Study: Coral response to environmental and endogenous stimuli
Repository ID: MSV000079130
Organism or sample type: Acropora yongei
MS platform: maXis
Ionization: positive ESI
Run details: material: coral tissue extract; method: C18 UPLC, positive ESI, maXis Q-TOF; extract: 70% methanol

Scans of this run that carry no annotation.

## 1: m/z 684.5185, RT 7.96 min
85.030 15
91.049 16
105.072 14
119.089 14
139.110 16
143.084 12
159.111 15
235.127 13
239.178 16
240.880 13
247.166 15
258.920 17
297.216 13
298.213 12
322.094 12
324.875 13
377.842 14
408.216 14
479.167 12
501.825 15
650.923 15
684.518 100

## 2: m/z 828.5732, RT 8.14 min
158.971 10
169.106 14
184.072 100
184.109 16
185.078 11
269.131 11
332.926 10
356.914 12
385.903 12
419.874 9
429.260 13
484.890 14
487.857 11
494.291 11
583.494 10
620.402 11
719.376 9
770.486 12
785.178 9
811.557 11
826.477 10
828.580 18

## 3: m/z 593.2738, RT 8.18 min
137.066 5
165.022 5
226.953 5
238.161 4
247.150 5
248.906 4
263.132 4
282.179 5
303.168 8
304.268 5
353.004 4
387.293 5
419.308 5
462.221 5
464.251 6
473.421 4
493.258 4
506.230 6
533.256 7
534.264 6
566.303 4
593.274 100

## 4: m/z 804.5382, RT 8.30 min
158.966 12
181.084 14
184.074 100
185.074 21
200.956 13
233.038 15
303.137 13
331.153 12
396.892 13
399.255 13
401.238 16
417.838 14
418.293 17
420.853 15
440.298 13
445.240 14
530.162 12
551.455 12
567.354 12
746.460 12
800.578 14
804.534 43

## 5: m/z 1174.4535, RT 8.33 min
226.947 6
310.135 4
586.604 6
586.735 5
587.229 100
587.530 5
587.936 4
588.229 48
588.322 5
589.138 5
589.235 18
590.219 9
788.559 5
897.543 4
967.486 7
1002.543 6
1047.853 5
1057.868 7
1133.723 4

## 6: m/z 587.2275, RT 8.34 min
236.927 3
246.134 3
385.184 3
388.837 3
431.175 4
454.229 3
456.228 3
476.861 4
483.216 4
483.253 3
485.240 4
496.198 3
510.205 3
511.210 9
515.374 3
516.255 3
527.201 4
528.208 8
543.236 16
545.228 3
555.302 3
587.228 100

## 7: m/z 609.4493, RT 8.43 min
122.063 35
147.116 27
163.143 30
169.104 31
175.151 27
193.156 29
200.950 47
215.178 28
222.149 29
227.149 36
236.104 31
239.233 28
267.215 34
285.229 40
297.202 100
305.206 34
327.234 53
341.158 27
341.190 29
361.342 28
379.919 31
520.388 30

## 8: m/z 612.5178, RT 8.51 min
103.038 8
109.067 8
109.098 8
122.056 7
137.132 9
144.103 7
173.132 20
195.173 36
221.222 8
239.129 9
239.237 11
257.243 8
262.919 8
269.177 8
297.207 20
352.223 8
357.227 9
375.248 10
408.937 8
437.215 7
578.349 8
612.526 100

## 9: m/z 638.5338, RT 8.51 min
109.100 7
144.100 8
177.164 19
195.178 7
196.189 8
212.910 7
240.026 7
277.190 8
280.900 7
283.109 9
297.205 27
298.206 16
298.863 9
357.197 7
363.252 10
382.289 8
487.230 11
487.824 10
589.342 7
606.902 7
636.434 7
638.537 100

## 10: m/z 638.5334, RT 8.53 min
95.087 9
139.108 9
153.124 9
154.061 8
177.163 11
195.171 13
226.067 8
262.935 9
265.251 9
266.257 8
267.157 8
277.101 8
277.147 11
288.918 9
297.207 27
337.295 9
340.237 11
353.269 8
381.290 12
395.107 10
563.310 8
638.536 100

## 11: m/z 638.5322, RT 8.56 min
135.114 29
151.143 18
171.113 32
175.147 19
205.190 14
230.161 20
259.207 14
267.204 18
285.222 14
286.227 18
296.247 14
319.239 17
333.244 43
334.246 19
335.263 13
359.268 18
361.268 21
543.417 16
575.433 14
635.479 15
636.462 15
638.533 100

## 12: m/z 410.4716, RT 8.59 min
123.039 4
131.041 6
135.116 5
150.130 5
156.848 2
158.193 4
184.072 7
186.228 8
212.823 3
214.242 2
235.127 4
270.334 8
287.007 5
323.177 5
337.207 4
343.279 4
352.115 5
355.183 6
377.322 5
408.088 3
408.261 5
410.470 100

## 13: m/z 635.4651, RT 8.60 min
131.087 27
147.117 31
149.095 33
149.133 47
161.129 28
165.163 36
171.113 27
173.135 26
183.120 31
185.130 34
191.186 26
201.162 32
243.218 26
284.211 28
285.216 35
297.200 27
331.230 28
333.241 100
334.239 37
359.255 32
471.297 28
635.465 32

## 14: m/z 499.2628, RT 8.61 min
103.036 20
117.069 18
131.087 16
158.962 16
164.067 17
173.014 20
175.143 17
187.106 18
226.953 49
309.046 19
315.165 38
321.048 17
323.048 18
333.239 25
341.181 100
342.185 21
348.167 18
357.155 18
360.200 16
361.161 20
363.054 20
381.060 16

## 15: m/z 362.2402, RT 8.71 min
90.975 8
95.089 15
104.968 19
109.067 14
145.100 15
149.030 18
150.029 15
176.962 20
179.132 5
188.155 15
227.253 12
293.124 15
307.212 15
344.227 18
347.158 11
360.340 14
362.243 100

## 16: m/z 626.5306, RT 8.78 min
115.077 15
129.986 15
135.116 15
141.165 13
143.086 16
144.107 15
158.961 32
200.949 21
204.145 15
213.168 14
220.952 12
221.162 12
246.137 18
274.173 12
283.199 17
354.849 13
385.267 17
453.275 16
624.372 12
624.508 17
624.666 14
626.530 100

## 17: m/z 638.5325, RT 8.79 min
96.086 8
111.077 10
135.118 9
144.099 11
151.145 36
176.071 10
176.150 9
193.161 16
194.161 11
226.953 9
227.133 11
231.975 11
268.948 10
286.285 15
295.193 17
295.240 10
297.209 8
354.271 10
547.344 10
561.444 11
580.378 9
638.537 100

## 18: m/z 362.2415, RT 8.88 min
179.145 17
184.888 12
203.148 14
232.054 14
233.111 16
263.180 4
277.163 9
362.242 100

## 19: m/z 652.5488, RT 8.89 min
131.089 5
163.141 5
165.166 5
189.164 10
207.174 11
226.953 7
236.903 6
249.257 9
262.938 5
267.153 6
268.286 6
307.093 6
309.205 9
310.201 5
338.121 6
368.283 8
371.290 6
383.039 5
396.304 8
585.414 6
650.523 12
652.549 100

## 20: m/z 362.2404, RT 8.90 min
112.084 21
123.086 18
158.963 14
179.142 12
189.002 14
204.919 12
226.938 13
230.052 11
232.067 15
331.182 11
360.226 15
362.244 100

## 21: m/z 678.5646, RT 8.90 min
107.089 13
108.948 16
157.052 15
165.129 20
195.175 16
200.953 37
207.184 15
263.261 16
293.327 15
332.201 21
336.934 26
396.316 30
397.320 19
426.868 15
441.372 20
534.490 24
535.486 14
615.491 13
661.460 14
672.412 14
675.538 21
678.562 100

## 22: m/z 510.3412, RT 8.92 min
127.040 19
165.086 12
172.096 17
196.110 12
226.945 11
274.825 14
283.179 12
314.149 15
322.168 15
326.933 11
329.262 14
346.786 15
375.208 13
382.296 12
404.805 13
417.345 12
443.394 14
485.816 12
495.242 16
508.352 11
508.529 17
510.340 100

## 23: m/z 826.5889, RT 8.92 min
184.071 100
184.120 10
200.956 12
226.950 10
233.913 10
244.940 9
374.838 9
378.329 12
413.273 9
468.484 16
482.378 10
499.344 10
530.854 11
650.867 13
691.521 9
692.846 10
763.509 10
767.479 11
822.546 11
822.654 13
824.586 10
826.598 25

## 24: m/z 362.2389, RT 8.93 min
123.083 19
123.123 13
149.017 15
149.034 12
158.962 24
179.145 16
222.113 20
262.225 13
279.763 15
307.117 10
308.227 9
347.150 12
360.370 14
362.240 100

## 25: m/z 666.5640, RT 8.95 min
135.111 15
144.102 16
200.952 15
226.947 14
237.148 13
251.121 14
258.913 12
270.985 13
297.203 19
298.208 15
313.268 15
337.207 20
380.252 12
385.239 17
443.352 14
467.197 12
491.332 13
520.439 15
579.353 13
603.468 12
663.463 13
666.565 100

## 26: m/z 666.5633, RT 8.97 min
107.087 11
111.117 11
125.007 10
196.180 9
200.953 11
243.944 11
293.273 10
297.211 21
298.218 20
308.080 9
311.159 9
384.361 9
387.199 9
395.913 9
397.233 10
418.094 12
450.348 9
465.206 14
484.812 12
555.537 9
664.935 12
666.568 100

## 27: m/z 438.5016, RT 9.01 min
106.951 2
113.982 2
161.131 2
167.105 2
186.220 2
214.252 2
220.107 2
222.144 2
223.085 3
235.090 2
242.277 3
246.104 2
247.166 3
270.319 3
275.123 2
321.277 2
359.895 2
363.335 2
423.307 3
436.324 2
436.445 2
438.502 100

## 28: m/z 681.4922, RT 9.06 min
120.969 18
145.989 18
158.989 16
164.007 92
185.072 14
226.954 15
249.161 15
350.790 20
351.226 14
417.299 28
418.322 14
420.883 15
434.816 15
540.472 100
541.477 38
559.512 21
621.431 16
638.450 74
639.456 19
641.484 16
678.571 41
681.493 61

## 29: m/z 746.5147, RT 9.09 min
165.109 6
184.072 40
184.104 6
200.952 19
217.109 7
219.060 8
250.907 5
268.929 7
336.920 7
396.889 5
472.902 8
477.022 6
498.021 5
519.449 7
603.469 5
669.480 6
682.524 5
700.437 5
729.474 7
743.456 14
744.605 7
746.517 100

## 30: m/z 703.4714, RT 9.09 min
185.986 9
186.143 12
226.954 15
296.867 12
296.901 16
333.098 13
353.082 14
362.842 10
362.948 10
387.250 11
414.894 10
417.281 13
432.185 10
438.507 16
518.877 9
568.436 13
602.526 10
620.424 9
645.482 15
650.852 12
701.422 18
703.474 100

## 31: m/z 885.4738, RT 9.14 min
190.925 10
216.921 8
294.923 9
299.072 9
336.919 9
515.370 8
543.117 10
551.100 8
583.290 15
584.291 13
600.925 7
708.823 11
805.524 8
817.486 100
818.490 65
818.570 9
818.944 7
819.511 16
820.536 8
840.465 8
841.473 8
882.694 8

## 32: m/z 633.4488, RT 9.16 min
105.071 26
109.102 32
133.103 32
135.079 24
145.101 23
149.130 24
159.116 33
161.128 26
163.150 34
175.144 29
203.180 35
226.953 28
235.137 31
267.214 33
283.201 26
285.223 24
291.199 24
331.225 42
359.257 27
360.261 43
541.412 38
633.454 100

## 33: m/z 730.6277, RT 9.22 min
158.966 10
184.083 10
185.129 9
189.052 10
226.951 8
252.875 10
310.927 10
321.158 9
358.254 8
359.291 9
393.296 100
393.350 12
394.302 33
397.225 9
413.270 9
431.287 11
442.870 11
547.476 9
666.542 10
687.081 10
728.512 11
728.565 10

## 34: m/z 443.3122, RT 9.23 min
127.011 16
184.069 18
193.035 17
197.982 13
359.181 14
389.299 19
407.348 9
408.325 9
410.971 8
411.283 57
411.714 8
412.130 17
412.251 8
412.292 100
413.294 17
414.493 9
414.995 10
441.285 7
443.310 77

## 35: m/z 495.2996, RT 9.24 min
137.059 11
137.132 7
158.960 8
191.949 8
216.921 6
226.959 6
248.880 7
261.147 8
273.100 5
281.113 10
297.138 9
316.146 10
391.279 7
431.804 6
455.320 5
457.241 8
463.758 9
492.202 4
493.238 9
493.264 7
493.315 3
495.297 100

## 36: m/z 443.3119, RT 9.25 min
115.956 16
123.041 24
130.861 13
150.132 13
161.096 11
214.160 15
254.977 14
260.131 12
267.173 22
277.886 17
311.299 14
340.993 14
357.222 16
376.184 17
411.287 60
412.282 37
413.297 12
414.314 15
440.499 13
441.316 12
441.506 12
443.314 100

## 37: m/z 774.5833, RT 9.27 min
132.100 8
158.973 7
184.077 7
185.077 8
197.076 8
226.952 8
227.957 7
260.931 7
270.982 8
294.178 9
294.946 7
318.876 10
352.215 8
362.930 8
403.325 7
407.926 7
413.268 13
419.267 7
709.732 7
715.424 7
760.279 7
774.583 100

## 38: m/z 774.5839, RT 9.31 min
104.107 12
105.066 9
132.100 9
151.133 9
158.961 9
175.950 11
206.160 8
291.124 8
294.936 23
320.970 8
362.928 8
366.848 9
369.269 8
381.243 10
393.285 8
400.983 11
517.473 8
574.888 9
662.465 8
715.427 8
772.201 8
774.585 100

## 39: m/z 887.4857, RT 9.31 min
163.054 15
226.952 14
227.956 16
294.936 14
412.858 14
421.909 14
423.213 14
498.820 15
547.844 15
552.961 17
584.271 23
614.820 14
748.547 16
786.853 15
788.557 14
818.619 15
819.505 100
820.260 15
820.505 53
821.503 17
841.487 15
842.512 19

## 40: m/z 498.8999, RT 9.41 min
158.964 68
159.964 12
173.011 14
191.019 18
197.079 19
200.096 20
208.123 16
216.945 14
226.885 11
226.951 100
242.849 11
294.947 13
296.991 17
413.278 11
429.306 16
432.711 13
433.216 5
441.243 19
441.306 13
446.270 15
455.282 11
497.328 11

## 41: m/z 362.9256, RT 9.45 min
90.975 34
140.956 12
158.964 100
164.940 25
179.142 27
180.153 34
191.134 23
226.944 41
243.062 20
251.082 23
275.115 24
293.168 20
295.083 22
305.177 17
320.253 28
321.275 19
340.144 25
360.332 22
360.373 24
361.250 20

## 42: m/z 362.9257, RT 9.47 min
123.045 28
133.102 35
158.962 100
159.966 29
160.969 35
163.067 32
209.073 36
226.948 66
227.954 29
232.048 40
240.065 39
244.962 23
303.161 26
305.946 24
307.145 35
344.226 35
360.298 34
361.175 43
361.209 29
361.244 72
361.277 48
361.330 32

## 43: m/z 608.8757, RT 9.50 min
134.999 17
175.146 24
194.103 15
200.951 100
200.992 22
201.950 15
219.207 17
226.109 17
226.948 19
242.938 15
249.163 18
251.086 17
252.877 15
267.208 19
312.251 15
327.253 19
336.927 27
362.856 17
402.766 21
404.917 15
525.156 15
607.338 15

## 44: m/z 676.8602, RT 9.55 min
107.966 23
135.005 22
180.889 24
200.951 100
201.962 18
226.957 23
255.127 19
265.974 20
268.934 20
317.897 18
321.866 26
336.924 39
337.870 21
377.329 19
381.826 18
404.924 32
405.852 22
408.100 24
432.831 18
470.180 21
519.939 19
533.509 19

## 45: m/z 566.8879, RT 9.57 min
90.972 10
120.984 11
158.963 41
163.037 12
175.067 9
226.951 100
239.160 11
285.239 9
294.916 13
321.198 17
383.235 10
393.005 10
393.299 12
395.997 9
423.238 9
428.165 10
436.873 12
439.347 11
447.784 7
551.404 8
564.600 10
565.328 11

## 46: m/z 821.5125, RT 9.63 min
184.077 16
337.934 15
411.870 13
412.873 11
420.895 13
423.945 15
497.309 14
514.872 12
519.289 34
624.802 13
646.487 14
711.477 12
750.541 12
752.550 14
759.509 16
760.520 12
763.502 21
764.515 31
800.774 12
817.593 20
818.590 15
821.513 100

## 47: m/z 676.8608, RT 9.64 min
90.975 16
158.961 13
200.953 100
205.019 18
237.077 12
253.099 12
268.938 17
301.144 13
320.848 12
328.922 13
334.948 13
336.922 20
337.928 14
338.959 14
361.198 13
404.907 33
455.821 15
472.892 14
591.317 15
639.417 13
674.405 12
675.320 12

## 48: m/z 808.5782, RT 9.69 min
104.103 15
107.966 13
158.964 12
184.073 100
200.952 36
202.967 12
216.924 12
226.947 11
227.953 12
336.934 14
352.899 14
378.934 12
382.978 12
393.298 11
440.190 13
465.934 17
468.899 13
540.881 16
562.847 11
598.863 15
710.841 14
747.484 14

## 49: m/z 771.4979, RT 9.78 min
158.961 16
184.073 28
185.072 17
211.209 19
226.953 51
243.941 17
280.900 16
288.245 16
294.937 31
334.348 18
362.925 31
363.934 16
411.262 19
412.093 16
416.866 17
446.055 16
469.278 34
473.928 15
498.407 26
729.490 17
739.165 17
771.495 100

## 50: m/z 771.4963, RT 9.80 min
124.996 18
133.093 14
159.968 15
184.074 30
226.950 100
243.941 18
259.910 14
265.964 20
282.884 14
294.940 28
297.975 14
319.868 14
362.924 27
413.263 15
430.915 16
435.866 18
472.919 14
551.361 17
641.886 16
676.123 21
709.510 20
771.500 86

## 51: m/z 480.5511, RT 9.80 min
107.968 7
128.951 6
139.919 7
162.940 10
167.063 8
182.888 9
185.888 8
193.057 6
218.922 10
231.119 8
242.290 8
277.110 7
293.134 8
315.184 10
330.238 8
362.072 9
373.195 7
385.306 9
407.195 6
421.266 7
478.527 6
480.550 100

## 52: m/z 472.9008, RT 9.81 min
95.085 33
107.083 26
113.094 32
123.083 28
135.000 53
135.119 28
142.939 31
177.166 28
195.175 29
200.951 77
201.964 45
226.959 28
229.000 30
236.168 29
284.121 27
285.161 27
302.153 30
335.233 30
401.361 30
463.317 27
466.537 100
467.539 54

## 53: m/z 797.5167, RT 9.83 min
90.977 12
159.968 9
184.072 37
185.077 12
197.971 9
270.979 9
286.905 10
294.936 9
328.926 9
336.931 12
362.852 8
371.942 9
389.862 9
413.249 9
419.189 11
456.841 9
463.891 9
496.329 10
755.446 11
794.608 9
795.599 9
797.516 100

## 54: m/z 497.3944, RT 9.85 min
158.962 42
159.969 5
167.007 5
176.970 5
226.952 21
228.961 8
238.852 5
256.259 5
263.119 5
267.065 6
294.957 5
335.182 5
345.258 5
388.229 5
453.788 5
455.319 6
469.346 4
491.376 4
494.561 5
494.859 4
495.576 10
497.394 100

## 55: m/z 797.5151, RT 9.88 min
136.108 15
150.132 20
156.101 14
184.073 80
185.075 24
200.948 14
214.973 13
226.949 26
249.106 17
302.894 20
358.325 18
369.915 13
372.253 13
388.865 13
427.304 13
447.897 15
470.101 16
472.832 15
519.307 17
621.082 17
626.864 13
797.515 100

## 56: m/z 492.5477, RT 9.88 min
160.967 13
183.058 15
184.882 11
200.950 15
218.919 15
226.962 21
242.854 14
287.110 9
290.218 12
291.073 11
306.947 9
321.137 9
332.106 10
336.808 19
357.148 21
359.294 11
411.184 12
455.328 9
456.369 11
473.291 10
489.811 17
492.548 100

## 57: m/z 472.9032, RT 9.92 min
150.124 26
158.966 17
186.121 36
199.028 36
200.952 100
221.198 16
239.951 39
247.166 42
259.064 36
272.058 36
277.180 21
277.203 14
287.091 34
309.185 36
315.149 24
340.148 41
382.984 19
409.238 36
429.285 26
470.554 26
471.335 86
471.379 44

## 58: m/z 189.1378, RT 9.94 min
100.956 5
106.904 5
117.056 6
118.967 6
133.074 8
134.096 100
135.099 9
136.129 6
145.086 7
146.090 9
148.110 4
149.119 70
150.127 6
155.071 4
156.064 5
159.089 6
173.107 12
174.128 17
189.138 7

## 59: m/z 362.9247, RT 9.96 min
90.976 23
104.970 18
136.109 13
158.963 100
161.020 19
178.989 21
179.140 20
226.952 17
227.951 11
228.967 14
230.068 24
230.155 9
232.060 20
232.080 32
240.048 21
241.057 18
360.311 13
361.184 20

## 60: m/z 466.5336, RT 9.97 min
107.969 9
226.954 4
242.289 7
261.112 7
265.190 8
269.106 5
273.107 6
279.152 3
291.152 5
301.118 6
305.238 9
307.157 7
329.173 4
349.194 7
386.183 6
395.757 5
396.303 7
399.296 3
401.789 5
463.053 8
464.294 8
466.535 100

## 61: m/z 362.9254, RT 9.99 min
100.934 24
104.968 16
123.081 23
148.105 18
150.095 18
150.127 20
158.963 100
179.141 22
232.067 20
233.874 15
240.056 24
275.202 17
285.138 22
345.232 18
348.193 26
359.117 12
361.164 17
361.266 15

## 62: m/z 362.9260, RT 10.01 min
90.974 45
107.089 56
122.979 64
123.114 43
136.071 49
158.963 100
158.986 18
165.882 50
182.891 52
203.097 34
204.168 28
205.133 46
225.146 37
230.049 35
231.061 38
232.060 44
276.203 40
324.814 38
361.115 53
361.168 40

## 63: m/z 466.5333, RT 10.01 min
107.965 9
123.050 10
129.986 7
158.961 7
170.991 6
177.002 8
184.888 5
193.012 6
200.947 11
209.128 6
222.906 8
226.950 6
240.914 8
263.157 7
263.199 6
264.829 9
296.970 7
399.195 7
405.811 6
464.324 7
464.448 5
466.533 100
